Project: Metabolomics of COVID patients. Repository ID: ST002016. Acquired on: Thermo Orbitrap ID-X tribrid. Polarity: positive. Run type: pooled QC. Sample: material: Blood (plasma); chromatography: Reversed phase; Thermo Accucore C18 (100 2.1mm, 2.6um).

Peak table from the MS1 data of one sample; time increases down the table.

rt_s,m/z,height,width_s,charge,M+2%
838,181.9030,1.5e5,24,-,-
839,120.1020,1.5e6,36,-,-
839,353.0652,1.1e6,12,2,-
839,203.0591,2.2e5,71,-,-
839,183.1013,1.6e5,4,-,-
839,182.9024,7.5e5,57,-,-
839,413.2791,3.4e5,14,-,-
839,311.0983,1.5e5,12,-,-
840,101.0963,1.1e6,8,-,-
840,684.2023,4.6e5,14,1,-
840,238.0789,3.5e5,13,-,-
840,689.1577,3.0e5,14,-,-
840,445.1199,2.9e5,15,-,-
840,345.5767,2.3e5,12,-,-
840,726.2494,1.8e5,11,-,-
840,88.9912,3.6e5,17,-,-
840,130.9653,3.0e5,37,-,-
840,371.1011,2.4e5,16,-,-
840,391.2744,2.4e5,22,-,-
840,354.5640,1.7e5,9,2,-
840,324.0806,1.6e5,9,-,-
840,217.1047,1.6e5,20,-,-
840,201.0870,1.6e5,11,-,-
840,667.1759,1.5e5,11,-,-
841,214.9177,4.7e5,87,-,-
841,121.0166,4.5e5,133,-,-
841,323.0820,4.1e5,11,2,-
841,624.2358,1.8e5,12,1,40
842,412.7774,7.4e5,16,1,-
842,73.0137,5.5e5,131,-,-
842,404.7887,1.9e5,15,-,-
842,686.2004,1.8e5,16,-,-
842,86.9642,1.7e5,80,-,-
843,384.2725,1.6e5,15,-,-
843,73.0650,8.5e5,17,-,-
843,629.1912,2.1e5,11,-,-
844,398.7618,1.8e6,27,2,-
844,423.7695,2.2e5,24,-,-
845,390.7730,4.7e5,13,-,-
846,102.0097,9.5e5,3,-,-
